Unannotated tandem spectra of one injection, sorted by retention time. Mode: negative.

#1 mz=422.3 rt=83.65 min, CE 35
over 40%: [326.3,340.5,358.2]
10 to 40%: [325.3,375.1,376.0,377.9,403.8,404.7]
up to 10%: [153.1,284.3,321.3,339.3,342.8,353.8,354.6,360.5,385.5,387.2,394.7,405.5,407.8]

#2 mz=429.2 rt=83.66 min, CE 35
over 40%: [387.3,411.0]
10 to 40%: [177.1,251.1,325.3,337.5,339.4,343.2,355.4,357.5,383.2,385.3,413.4]
up to 10%: [165.1,211.2,321.3,341.4,391.2,392.7,394.8,411.6,412.4]

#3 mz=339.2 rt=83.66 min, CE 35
over 40%: [321.3]
10 to 40%: [323.4]
up to 10%: [183.0,271.2,275.2,322.0]

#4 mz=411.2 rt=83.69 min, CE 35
over 40%: [339.3]
10 to 40%: [281.4,357.4,367.2,375.2,392.6,393.4,395.4]
up to 10%: [166.9,289.4,321.4,323.1,324.2,327.1,349.4,355.0,365.4,367.9,369.3,391.4,394.1,396.3]

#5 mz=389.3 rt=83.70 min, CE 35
over 40%: [371.3]
10 to 40%: [372.4]
up to 10%: [343.2,373.4]

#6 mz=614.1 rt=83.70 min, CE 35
over 40%: [471.6,541.5,567.8,595.5,596.9]
10 to 40%: [223.8,237.2,349.3,360.9,369.3,469.6,489.5,534.3,545.9,549.6,570.7,572.5,576.4,577.1,584.3,594.0,609.9]

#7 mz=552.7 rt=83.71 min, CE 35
over 40%: [221.8,456.2]
10 to 40%: [203.9,454.4,457.3,506.1,507.1,508.5,514.2,516.4,534.4]
up to 10%: [169.1,217.1,222.9,346.6,383.3,480.6,494.6,495.3,517.2,535.4,553.0]

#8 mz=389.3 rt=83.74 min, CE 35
over 40%: [371.3]
10 to 40%: [343.3,372.3]
up to 10%: [134.9,353.1,373.5]

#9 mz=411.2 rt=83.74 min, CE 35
over 40%: [339.3,367.2]
10 to 40%: [301.5,321.4,357.4,368.2,391.3,392.7,393.5,395.2]
up to 10%: [168.8,275.2,281.4,328.9,331.3,334.6,337.3,342.9,349.2,351.5,366.2,411.2]

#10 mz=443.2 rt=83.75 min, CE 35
over 40%: [353.4,387.2,397.3,425.1]
10 to 40%: [183.0,258.9,294.2,315.3,335.3,339.2,355.4,359.3,369.3,389.5,398.9,400.0,407.4,423.2,426.1,443.1]
up to 10%: [325.3,406.1]

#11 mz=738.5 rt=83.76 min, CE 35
over 40%: [279.3,720.0]
10 to 40%: [458.3,738.7]
up to 10%: [414.1,476.3,489.5,645.8,716.0,720.9,736.8]

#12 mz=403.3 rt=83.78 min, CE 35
over 40%: [341.4,359.4,387.4]
10 to 40%: [358.8,389.3]
up to 10%: [323.5,339.5,361.4,373.6]

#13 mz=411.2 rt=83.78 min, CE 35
over 40%: [339.4]
10 to 40%: [281.4,357.4,367.4,375.0,392.7,395.3]
up to 10%: [213.3,277.4,305.1,319.2,321.4,335.4,353.1,359.3,365.2,368.3,372.7,373.6,390.4,391.4,393.5]

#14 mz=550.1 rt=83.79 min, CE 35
over 40%: [219.8,454.2]
10 to 40%: [201.8,512.7,514.3,532.8]
up to 10%: [266.9,321.1,442.3,504.0,505.0,506.5,531.5]

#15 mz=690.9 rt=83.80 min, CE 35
over 40%: [581.0,672.9,683.0]
10 to 40%: [592.4,603.5,609.3,628.9,647.6,653.8,662.6,674.0]
up to 10%: [467.0,578.9,602.5,645.1,652.8,657.3,671.1]

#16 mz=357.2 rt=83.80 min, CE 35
over 40%: [341.3]
10 to 40%: [340.5]
up to 10%: [325.4,343.3]

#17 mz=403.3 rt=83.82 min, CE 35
over 40%: [339.2,357.2]
10 to 40%: [385.3]
up to 10%: [321.5,341.4,374.9,384.5,387.3]

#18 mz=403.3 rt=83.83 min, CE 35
over 40%: [341.3,359.2,387.3]
up to 10%: [361.4,386.6,390.4]

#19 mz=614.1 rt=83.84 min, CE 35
over 40%: [568.3,595.5]
10 to 40%: [373.6,445.3,453.2,524.9,545.9,557.3,576.3,578.4,605.7]
up to 10%: [437.4,469.4,566.4,596.2,599.5]

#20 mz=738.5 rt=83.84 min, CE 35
over 40%: [279.3]
10 to 40%: [458.3,648.4,692.3]
up to 10%: [460.1,476.5,568.9,593.3,609.9,617.8,631.1,663.7,670.0,693.1,716.7,720.3,721.1,721.7]

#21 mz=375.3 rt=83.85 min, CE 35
over 40%: [357.2]
10 to 40%: [355.2]
up to 10%: [155.1,217.0,253.4,303.9,317.4,321.5,329.1,339.3,343.1,358.0]

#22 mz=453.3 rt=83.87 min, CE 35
over 40%: [407.4]
up to 10%: [435.0]

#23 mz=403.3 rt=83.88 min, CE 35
over 40%: [339.4,357.2]
10 to 40%: [356.6,385.1,387.4]
up to 10%: [152.8,225.3,334.7,367.4,371.3,393.1,397.5]

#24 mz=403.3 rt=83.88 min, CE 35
over 40%: [341.4,359.2,387.4]
10 to 40%: [386.7]
up to 10%: [361.2,389.4]

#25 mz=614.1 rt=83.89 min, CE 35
over 40%: [347.3,368.3,478.2,486.3,517.7,533.0,546.4,552.1,567.2,569.6,575.8,596.2]
10 to 40%: [331.9,350.9,457.0,500.3,503.0,519.6,545.5,556.0,568.5,577.9]

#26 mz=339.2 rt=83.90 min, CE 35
over 40%: [321.3]
10 to 40%: [323.3]
up to 10%: [183.0,271.3,276.1,285.1,295.2,311.5,322.0]

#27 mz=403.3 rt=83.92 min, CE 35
over 40%: [339.3,357.2]
10 to 40%: [359.3,384.7,385.4,387.5]
up to 10%: [275.4,315.3,329.1]

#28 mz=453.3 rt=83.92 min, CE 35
over 40%: [407.3]
up to 10%: [435.0]

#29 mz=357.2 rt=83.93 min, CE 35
over 40%: [339.2]
10 to 40%: [323.4]
up to 10%: [199.2,229.1,257.1,271.1,273.3,285.2,299.4,313.4,341.3]

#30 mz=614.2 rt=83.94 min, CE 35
over 40%: [343.0,547.4,551.6,567.3,568.2,569.6,579.9,594.1,595.6,596.5]
10 to 40%: [265.0,281.7,472.4,485.5,518.3,526.7,528.3,546.3,549.5,576.2,578.3,597.2]

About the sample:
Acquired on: LTQ-FT (Thermo Fisher Scientific)
Run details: a blank or control run
Data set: LC-MS analysis of parsley
Repository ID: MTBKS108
